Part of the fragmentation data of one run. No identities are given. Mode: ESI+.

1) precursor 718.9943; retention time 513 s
strong (>30%): 117.0953 175.1370 233.1788 186.1262 491.2874 447.2945 433.2433 103.0445 549.3306 665.4131

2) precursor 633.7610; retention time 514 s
strong (>30%): 505.3355 117.0955 175.1374 447.2938 389.2556 563.3763 99.0867 331.2115 621.4219 371.2417

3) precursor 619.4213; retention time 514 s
strong (>30%): 117.0951 447.2952 175.1366 505.3326 389.2456 99.0860 133.0913 157.1275 563.3825 233.1810

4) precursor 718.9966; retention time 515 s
strong (>30%): 117.0961 175.1374 389.2567 103.0431 433.2433 233.1766 715.4780
medium (5-30%): 157.1262 87.0488 505.3332

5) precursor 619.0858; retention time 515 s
strong (>30%): 117.0957 175.1361 389.2534 157.1280 505.3406 447.2891 133.0899 115.0795 313.1974 616.3909

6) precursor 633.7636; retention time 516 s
strong (>30%): 389.2551 447.2934 505.3366 175.1371 117.0954 621.4203 563.3790 331.2147 233.1764 115.0808

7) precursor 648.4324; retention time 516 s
strong (>30%): 648.4254 612.4178
medium (5-30%): 612.9177 117.0957 447.2947 505.3391 645.0826 613.4209 645.4147 175.1367

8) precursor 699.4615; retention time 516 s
strong (>30%): 699.4611
medium (5-30%): 117.0957 175.1365
weak (<5%): 505.3015 157.1085 621.3885 679.4297 186.1249 447.2600 447.2939

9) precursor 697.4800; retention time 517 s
strong (>30%): 175.1384 117.0962 670.4602 389.2556 389.2205 115.0811 233.1791 505.3080 563.3449 157.1274

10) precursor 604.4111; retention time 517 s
strong (>30%): 117.0962 389.2557 175.1372 447.2944 133.0907 553.3178 437.2365 505.3416 390.2551 495.2826

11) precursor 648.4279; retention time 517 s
strong (>30%): 648.4268
medium (5-30%): 612.4172 645.0800 612.9191 645.4102 645.7471 175.1369 389.2551 613.4232 447.2907

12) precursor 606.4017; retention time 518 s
strong (>30%): 606.3961
medium (5-30%): 117.0943 175.1378 389.2531 604.3731 505.3354 447.2922 313.2011 462.2813 604.0439

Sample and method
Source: Mus musculus
Mass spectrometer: impact
Run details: treatment: Trypanosoma cruzi infection (CL+Luc); latitude and longitude as deposited: 32.84 N, 117.26 W; material: feces; infection phase: post; time: day 7 post-infection; method: LC-MS C18 positive ESI, maXis Impact; health: Chagas disease (infected); extract: 50% methanol
MassIVE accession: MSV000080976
